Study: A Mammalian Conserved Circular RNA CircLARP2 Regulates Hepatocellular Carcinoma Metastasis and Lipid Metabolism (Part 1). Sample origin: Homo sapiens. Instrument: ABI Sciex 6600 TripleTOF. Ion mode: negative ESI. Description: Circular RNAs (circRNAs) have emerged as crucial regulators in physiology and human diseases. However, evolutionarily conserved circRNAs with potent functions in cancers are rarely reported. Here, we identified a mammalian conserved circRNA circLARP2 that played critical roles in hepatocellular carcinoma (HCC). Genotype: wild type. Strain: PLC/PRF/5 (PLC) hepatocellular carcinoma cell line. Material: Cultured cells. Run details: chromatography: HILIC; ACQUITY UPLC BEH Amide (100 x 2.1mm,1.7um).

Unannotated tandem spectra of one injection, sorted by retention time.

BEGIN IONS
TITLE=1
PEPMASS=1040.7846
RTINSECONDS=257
156.9952 16
158.9857 4
254.9614 6
352.9431 58
354.9416 15
450.9200 100
451.9142 5
452.9214 40
548.9016 61
549.8896 4
549.9193 5
550.8950 69
646.8557 39
646.8807 56
647.8638 4
648.8657 64
686.7897 4
744.8419 18
746.8450 30
842.8397 4
844.8234 6
END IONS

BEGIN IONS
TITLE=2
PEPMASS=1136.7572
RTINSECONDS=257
156.9829 5
352.9351 41
450.9171 43
452.9154 11
548.8917 83
550.8785 5
646.8807 100
647.8746 5
648.8657 4
648.8978 4
744.8533 78
745.8469 5
842.8234 50
843.8231 4
940.7967 10
END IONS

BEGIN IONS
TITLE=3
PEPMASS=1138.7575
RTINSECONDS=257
156.9882 17
254.9682 7
256.9690 5
352.9431 47
353.9416 5
354.9468 14
450.9230 69
451.9202 10
452.9214 27
548.8950 83
549.8896 5
549.9094 5
550.8983 57
646.8735 100
647.8853 12
648.8692 90
649.8646 7
744.8533 84
745.8508 5
745.8776 7
746.8450 75
747.8514 7
842.8193 31
843.8190 5
843.8354 5
844.8193 55
942.7889 12
942.8494 7
END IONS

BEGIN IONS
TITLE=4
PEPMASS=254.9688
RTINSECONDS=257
59.0160 100
END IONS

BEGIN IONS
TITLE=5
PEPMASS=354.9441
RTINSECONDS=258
59.0139 100
156.9916 6
END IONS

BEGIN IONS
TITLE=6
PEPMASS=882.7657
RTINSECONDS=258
156.9898 14
228.0707 3
294.9061 6
392.8812 25
490.8575 71
491.8573 3
523.9962 3
588.8265 100
589.8260 5
686.8076 22
687.8354 3
END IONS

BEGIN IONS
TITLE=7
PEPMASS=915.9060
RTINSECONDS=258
130.0859 6
156.9916 19
228.0644 56
230.0613 8
254.9724 12
256.9665 4
326.0456 27
328.0251 4
328.0378 7
328.9011 4
352.9454 28
354.9439 18
424.0168 100
425.0330 6
426.0156 49
426.8629 6
450.9167 31
452.9270 15
490.8513 6
522.0006 67
523.9897 61
524.8521 7
550.8880 6
561.9317 7
588.8367 16
619.9623 20
621.9722 24
659.8928 8
END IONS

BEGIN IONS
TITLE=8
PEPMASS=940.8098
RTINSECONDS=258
156.9881 23
254.9679 14
352.9454 80
424.0197 5
450.9196 100
548.8945 46
646.8694 22
END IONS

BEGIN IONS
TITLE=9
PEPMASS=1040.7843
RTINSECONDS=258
156.9916 35
254.9724 21
352.9427 94
353.9519 3
354.9386 19
424.0341 3
450.9226 100
451.9228 4
452.9180 61
453.9084 3
548.8912 73
549.9122 6
550.8946 60
646.8765 45
647.8740 6
648.8687 66
649.8928 3
744.8412 19
746.8444 28
746.9058 4
784.7695 3
844.8104 5
END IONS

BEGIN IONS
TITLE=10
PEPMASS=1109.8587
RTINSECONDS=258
156.9933 10
228.0644 6
254.9612 4
254.9747 6
326.0456 6
352.9427 51
354.9333 6
424.0081 26
450.9196 58
451.9317 4
452.9091 14
452.9360 6
521.9974 65
523.0092 6
548.8945 38
550.8813 10
619.9728 69
646.8658 33
648.8543 10
648.8758 11
717.9377 100
718.9321 8
744.8412 8
746.8444 6
815.9216 68
816.9052 6
913.9032 15
913.9287 6
END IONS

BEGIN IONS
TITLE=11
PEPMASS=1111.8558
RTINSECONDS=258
228.0644 14
352.9480 36
352.9559 19
354.9465 14
424.0168 62
426.0069 19
450.9167 32
450.9346 38
452.9091 14
521.9974 76
522.9931 14
523.9801 65
523.9994 40
548.8912 71
550.8913 24
550.9144 24
619.9693 70
621.9722 64
622.8311 24
646.8658 19
648.8615 24
648.8865 19
717.9566 100
719.9346 89
815.9095 34
817.9256 71
915.9136 28
916.7600 19
END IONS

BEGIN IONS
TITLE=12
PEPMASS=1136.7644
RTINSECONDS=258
156.9881 7
254.9612 4
352.9454 23
450.9196 54
548.8978 84
619.9868 4
621.9617 5
646.8765 100
744.8450 74
745.8425 5
842.8308 46
940.7873 9
1038.7632 4
1038.8130 4
END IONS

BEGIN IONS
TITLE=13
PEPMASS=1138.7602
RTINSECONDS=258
156.9916 10
254.9769 10
352.9454 41
354.9333 10
354.9518 10
450.9167 88
451.9198 4
452.9150 22
548.8945 89
549.8892 4
550.8946 66
646.8729 92
647.8704 8
648.8651 100
744.8489 59
745.8539 4
746.8444 73
748.8540 4
842.8185 21
843.8142 4
843.8346 4
844.8309 71
882.7604 4
940.7830 4
940.8347 6
942.7838 10
944.7911 4
1040.7839 6
END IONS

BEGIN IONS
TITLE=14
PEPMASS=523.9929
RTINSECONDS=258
59.0149 13
130.0891 100
131.0878 3
156.9916 21
158.9874 6
228.0623 62
230.0656 17
END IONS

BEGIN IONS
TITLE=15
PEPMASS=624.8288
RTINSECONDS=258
59.0139 6
130.0875 100
131.0878 4
132.0840 4
132.9461 15
134.9447 27
156.9933 35
158.9891 10
158.9980 4
228.0665 65
229.0628 8
230.0613 17
230.9253 4
231.0620 4
231.0705 10
232.9196 10
233.0591 4
328.8858 4
328.9113 6
330.8943 12
428.8596 4
END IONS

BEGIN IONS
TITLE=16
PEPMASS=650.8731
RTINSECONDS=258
59.0149 7
156.9916 100
158.9874 42
254.9679 18
256.9620 12
352.9454 9
354.9359 11
END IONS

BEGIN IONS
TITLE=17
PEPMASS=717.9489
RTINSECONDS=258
130.0875 9
156.9916 37
158.9909 3
228.0644 100
254.9702 7
326.0379 23
352.9401 8
424.0139 27
END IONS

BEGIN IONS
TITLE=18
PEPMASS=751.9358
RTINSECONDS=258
130.0891 11
156.9916 56
164.0733 11
228.0665 100
229.0671 4
254.9724 14
262.0481 56
326.0405 12
352.9401 9
360.0288 9
424.0139 24
458.0009 11
END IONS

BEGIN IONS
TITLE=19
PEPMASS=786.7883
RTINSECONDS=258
156.9916 26
164.0715 11
199.0005 4
228.0686 11
254.9612 4
262.0527 46
263.0408 4
294.8940 7
296.8978 4
326.0329 4
326.0583 4
360.0262 11
392.8784 50
393.8817 7
394.8695 56
395.8642 4
424.0081 7
458.0069 14
458.0160 4
490.8575 48
491.8448 7
492.8456 100
493.9599 4
588.8333 7
590.7819 4
590.8365 20
590.8604 4
591.8309 4
END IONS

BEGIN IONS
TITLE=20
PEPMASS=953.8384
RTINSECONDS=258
156.9863 5
262.0436 14
354.9413 5
392.8673 9
392.8924 5
394.8779 19
459.9968 5
463.9290 5
463.9502 5
490.8481 23
490.8606 9
490.8699 5
492.8394 9
492.8612 14
561.8884 5
561.9350 25
561.9484 19
588.8265 31
590.7990 5
659.9072 100
660.9075 9
686.7892 9
686.8039 14
757.8362 9
757.8749 44
757.9097 19
758.8771 9
855.8653 14
END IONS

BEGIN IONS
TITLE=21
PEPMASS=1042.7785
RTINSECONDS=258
156.9951 37
352.9427 44
354.9492 32
356.9507 8
450.9226 55
451.9228 8
452.9150 100
454.9208 16
548.8945 41
549.8958 8
550.8979 82
551.8910 10
552.8917 25
553.9031 8
646.8586 13
648.8794 64
649.8748 10
650.8710 40
659.9000 8
688.8086 16
744.8604 8
746.8482 21
747.8508 8
748.8463 25
784.8049 8
786.7744 13
844.8227 8
846.8170 10
END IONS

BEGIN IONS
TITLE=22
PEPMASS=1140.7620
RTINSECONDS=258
156.9898 30
158.9891 12
254.9612 12
256.9822 8
352.9454 27
354.9386 19
356.9427 12
450.9226 34
451.9198 12
452.9210 68
453.9114 12
454.9028 12
548.8945 43
550.8979 57
552.9016 19
646.8658 63
647.8633 12
648.8723 100
649.8748 12
650.8638 56
744.8336 19
746.8444 75
748.8463 58
844.7900 15
844.8268 53
846.8170 52
942.8183 12
944.7997 16
END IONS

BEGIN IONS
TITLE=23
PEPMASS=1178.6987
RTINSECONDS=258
156.9881 9
352.9322 4
352.9507 9
354.9359 4
450.9316 22
452.9061 9
452.9240 13
550.8880 13
590.8263 9
648.8615 13
648.8830 17
650.8854 9
686.8149 22
688.7938 17
746.8405 9
784.7577 21
784.8010 24
784.8168 17
786.7626 43
840.7557 9
882.7353 29
882.7687 47
883.7668 9
884.6943 9
884.7654 100
922.6790 9
980.7371 17
982.7314 36
END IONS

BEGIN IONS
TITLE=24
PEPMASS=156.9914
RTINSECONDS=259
59.0182 100
END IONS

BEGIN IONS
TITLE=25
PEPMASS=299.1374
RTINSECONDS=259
59.0139 85
130.0890 100
END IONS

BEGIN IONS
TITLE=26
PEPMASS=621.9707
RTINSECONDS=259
59.0171 72
130.0858 33
132.9477 4
156.9933 74
158.9926 8
228.0643 100
229.0670 4
230.0655 19
326.0455 3
328.8933 6
END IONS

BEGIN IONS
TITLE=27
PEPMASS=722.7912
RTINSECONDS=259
130.0890 19
132.9477 26
134.9414 19
156.9933 44
158.0002 7
158.9820 7
228.0643 100
229.0649 19
230.0634 25
230.9209 7
231.0576 4
231.0704 4
231.1238 4
232.9260 11
232.9689 4
254.9679 19
326.0379 52
328.0326 15
328.8933 19
329.0437 7
330.8994 37
352.9585 11
392.8783 7
424.0022 19
426.0126 11
426.8715 7
428.8683 21
466.7994 11
END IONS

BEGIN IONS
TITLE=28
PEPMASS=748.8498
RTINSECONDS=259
59.0149 6
156.9915 100
157.9914 11
158.9908 45
228.0664 4
254.9746 21
256.9664 29
352.9427 44
354.9385 71
355.9346 3
355.9425 3
356.9400 15
392.8783 4
394.8722 7
450.9166 3
452.9239 10
454.9177 15
490.8573 6
492.8455 6
END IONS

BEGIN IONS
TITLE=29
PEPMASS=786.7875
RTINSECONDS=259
59.0128 5
156.9915 84
157.9914 9
158.9944 34
228.0580 5
254.9634 14
254.9769 5
256.9687 23
258.9637 5
294.8892 5
294.9036 18
296.8929 5
350.8682 5
352.9453 43
354.9412 38
355.9425 5
356.9400 14
392.8728 61
394.8750 56
395.8837 5
450.9166 9
452.9119 9
454.9297 9
490.8604 66
492.8549 100
493.8536 9
588.8332 14
590.8364 23
END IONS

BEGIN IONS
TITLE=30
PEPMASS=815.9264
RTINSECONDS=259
59.0128 4
130.0858 6
156.9898 36
228.0622 88
254.9634 11
326.0429 31
352.9374 38
392.8755 3
424.0138 100
425.0068 3
450.9315 14
492.8486 3
521.9941 35
END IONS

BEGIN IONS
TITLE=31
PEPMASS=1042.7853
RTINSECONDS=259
130.0890 12
156.9898 49
228.0601 81
254.9769 12
326.0429 53
352.9400 80
354.9385 57
356.9400 12
424.0225 76
450.9166 97
451.9047 8
451.9256 12
452.9149 77
454.9147 29
521.9941 31
548.8976 52
549.8824 12
550.9043 64
551.8678 8
552.9014 31
646.8728 35
646.8906 8
647.8667 8
648.8757 100
650.8601 58
746.8633 24
748.8307 29
844.8184 12
END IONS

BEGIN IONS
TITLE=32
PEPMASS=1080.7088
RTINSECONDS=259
156.9898 6
228.0664 6
254.9679 9
352.9400 12
352.9532 6
424.0138 12
450.9285 9
452.9089 12
452.9418 6
453.9292 6
454.9147 6
490.8573 6
522.0005 6
548.8845 6
550.8977 9
552.8915 6
552.9114 6
588.8195 9
590.8090 9
646.8871 6
648.8613 6
686.8074 38
688.7974 41
784.7850 26
786.7820 100
840.7596 9
882.7518 9
884.7485 48
END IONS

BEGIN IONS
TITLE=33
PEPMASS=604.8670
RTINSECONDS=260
59.0128 75
156.9915 100
214.0499 25
228.0643 25
229.0585 25
241.0395 100
END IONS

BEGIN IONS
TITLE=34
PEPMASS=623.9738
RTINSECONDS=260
59.0149 14
130.0874 46
132.0904 5
132.9477 31
133.9492 9
134.9463 23
134.9545 5
156.9915 40
157.0056 9
157.9861 5
158.9908 19
159.9846 5
228.0643 100
229.0542 5
229.0734 9
230.0634 29
230.9081 5
230.9252 9
231.0704 5
232.9089 5
326.0455 14
328.0275 5
328.8984 14
328.9137 9
329.8879 9
330.8891 14
END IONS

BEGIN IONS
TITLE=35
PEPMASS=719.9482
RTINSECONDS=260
130.0842 14
132.9461 3
156.9915 49
158.9908 7
228.0664 100
229.0670 3
230.0655 19
254.9701 9
256.9642 4
326.0404 13
328.0428 8
328.8908 4
352.9453 7
424.0138 18
426.0184 15
426.8715 3
463.9500 3
END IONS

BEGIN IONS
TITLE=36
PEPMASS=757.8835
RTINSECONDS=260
59.0139 4
130.0874 8
132.9461 4
156.9898 20
158.9873 8
159.0015 4
228.0664 100
229.0713 4
230.0570 12
230.9209 4
254.9612 4
264.0421 4
294.8940 8
326.0353 16
328.0250 4
328.8882 4
328.9035 4
352.9347 4
354.9438 8
365.9478 4
365.9693 4
392.8755 20
408.9083 4
424.0022 8
426.0184 16
463.9591 27
490.8542 12
561.9149 12
END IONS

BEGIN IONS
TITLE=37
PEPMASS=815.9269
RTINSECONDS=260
130.0842 10
156.9933 35
228.0601 95
254.9679 13
326.0379 34
352.9427 47
424.0196 100
450.9166 8
521.9941 39
END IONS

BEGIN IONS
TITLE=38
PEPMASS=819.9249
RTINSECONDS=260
130.0922 13
132.9444 5
156.9880 22
158.9855 8
228.0643 100
230.0570 10
254.9634 10
326.0379 32
327.0408 5
328.0352 10
328.8984 13
330.8994 15
352.9479 24
354.9438 10
356.9427 5
424.0167 53
425.0155 8
426.0242 24
426.8744 8
427.8649 8
427.8853 8
428.0074 5
428.8654 5
450.9076 5
521.9844 30
523.9960 8
526.0018 8
561.9116 10
END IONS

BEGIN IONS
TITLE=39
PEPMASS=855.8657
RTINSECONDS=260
156.9951 24
228.0643 16
230.0762 8
326.0277 8
328.9010 8
330.8891 8
352.9294 16
352.9427 8
354.9438 8
392.8616 16
424.0167 24
424.0427 8
425.0445 8
425.9923 8
426.0097 8
426.0300 8
426.8686 8
450.9315 8
463.9531 40
463.9803 8
490.8138 8
490.8542 32
521.9620 8
561.9249 93
588.8298 24
659.8926 100
659.9251 48
757.8631 16
END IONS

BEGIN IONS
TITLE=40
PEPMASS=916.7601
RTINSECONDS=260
156.9933 9
158.9873 9
228.0601 9
229.0670 9
254.9656 9
328.8959 33
352.9453 23
354.9464 9
423.9906 9
424.0080 19
424.0340 9
425.0184 23
426.0010 9
426.0213 9
426.8715 100
490.8480 14
492.8362 14
522.9897 14
523.9832 14
524.8520 60
525.0065 14
588.8400 14
590.8159 19
590.8329 14
621.9685 14
622.8274 68
622.9781 23
720.7867 14
END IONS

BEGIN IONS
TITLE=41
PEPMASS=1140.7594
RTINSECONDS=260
156.9915 22
228.0558 15
328.9086 15
352.9453 37
354.9385 29
424.0109 15
426.8773 15
450.9196 29
451.9226 15
452.9059 37
524.8423 15
524.8745 15
548.8976 37
550.8944 61
551.9008 15
552.9047 29
646.8692 42
646.8942 15
648.8685 100
650.8672 57
744.8410 15
746.8288 66
746.8557 44
748.8615 52
844.8102 29
846.8085 91
846.8535 22
944.8124 29
END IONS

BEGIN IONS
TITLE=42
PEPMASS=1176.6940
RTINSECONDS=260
352.9347 7
352.9532 4
354.9279 4
354.9438 7
450.9315 11
454.8967 4
548.8746 4
550.8845 7
550.9043 7
552.8552 4
588.8264 7
648.8577 7
650.8745 4
686.8148 30
746.8365 4
784.7418 18
784.7654 39
785.7812 4
820.7771 7
822.7548 4
822.7830 4
882.7476 100
918.7391 7
980.7324 38
981.7624 7
1018.6854 11
1018.7123 7
1078.7164 15
END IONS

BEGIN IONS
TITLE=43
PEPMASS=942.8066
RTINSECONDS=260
156.9933 46
158.9926 5
254.9679 21
256.9664 7
352.9400 100
353.9438 6
354.9411 54
450.9225 92
451.9316 5
452.9179 81
548.8911 45
549.8956 4
550.9010 52
588.8264 9
646.8799 11
648.8792 28
686.8148 9
END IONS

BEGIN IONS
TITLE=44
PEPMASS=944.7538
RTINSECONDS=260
156.9898 34
158.9873 12
254.9679 12
256.9687 10
352.9426 72
353.9438 11
354.9438 80
356.9453 16
450.9195 72
451.9196 6
452.9149 100
453.9202 4
454.9177 36
548.8943 21
549.8923 4
550.8911 53
551.9041 4
552.8849 23
588.8161 8
590.8261 12
646.8692 4
646.8906 6
648.8721 38
650.8493 17
686.8000 5
688.8047 16
748.8423 4
786.7820 4
END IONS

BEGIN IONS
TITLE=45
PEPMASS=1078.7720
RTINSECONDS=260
490.8449 3
588.8264 17
686.8111 57
784.7811 100
785.7891 6
882.7643 39
883.7498 4
883.7707 4
END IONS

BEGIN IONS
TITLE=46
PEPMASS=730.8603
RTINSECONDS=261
141.0150 24
142.9723 16
142.9807 16
156.9898 100
228.0622 16
240.9457 16
241.0330 24
254.9746 24
299.1415 24
336.9539 16
336.9694 24
338.9300 32
338.9584 16
339.0102 32
352.9400 32
352.9558 24
365.9612 16
365.9773 16
365.9881 16
376.9069 16
434.9510 16
436.9108 24
436.9343 16
436.9637 16
463.9440 32
474.8638 16
474.8822 16
535.0119 24
END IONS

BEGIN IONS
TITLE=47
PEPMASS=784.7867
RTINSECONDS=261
156.9933 7
294.9060 5
392.8811 75
490.8511 100
491.8634 4
588.8298 31
END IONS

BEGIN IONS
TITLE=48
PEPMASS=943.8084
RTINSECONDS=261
156.9880 49
352.9373 92
353.9544 49
354.9411 77
354.9517 20
355.9319 20
392.8755 49
450.9195 72
450.9374 63
451.9256 69
451.9406 29
452.9209 87
453.8993 39
453.9352 29
490.8511 100
548.9075 39
549.8989 20
550.9010 49
551.8611 20
551.9041 39
552.8915 20
588.8332 39
589.8361 29
647.8845 20
648.8362 20
649.8746 20
687.8130 29
688.8047 39
END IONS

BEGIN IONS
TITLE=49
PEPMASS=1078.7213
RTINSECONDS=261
352.9400 5
392.8783 5
450.9076 8
452.9149 5
453.9292 5
490.8418 5
490.8573 8
548.8976 5
550.9043 5
588.8161 10
588.8400 13
686.8111 56
687.8094 8
724.7797 5
784.7890 100
784.8638 5
785.7773 5
820.7770 5
822.7709 8
882.7518 40
883.7373 5
920.7505 5
980.7368 8
END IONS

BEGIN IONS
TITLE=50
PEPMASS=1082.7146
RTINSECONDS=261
156.9933 26
228.0580 35
424.0196 52
424.0398 18
490.8480 18
495.0909 51
521.9780 84
588.8298 18
590.8159 18
592.8327 18
593.0722 47
619.9622 60
688.8195 44
690.7939 35
691.0709 76
717.9188 26
717.9601 26
744.7605 26
784.7850 35
786.7781 85
788.7737 100
789.0105 44
842.7449 35
884.7275 26
884.7526 26
886.7516 76
886.7809 26
887.0026 26
END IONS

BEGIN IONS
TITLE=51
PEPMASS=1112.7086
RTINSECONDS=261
424.0109 33
522.0037 33
524.8584 33
524.9968 49
548.8878 33
593.0551 33
593.0688 33
619.9692 49
620.9632 49
621.9580 33
621.9825 66
622.8134 33
649.8675 49
717.9338 33
718.9243 33
718.9470 66
720.7754 49
720.8056 66
720.9414 33
817.9455 33
818.7736 100
818.8057 49
818.9062 49
856.8643 33
916.7214 33
916.7512 49
916.7853 33
916.8704 33
END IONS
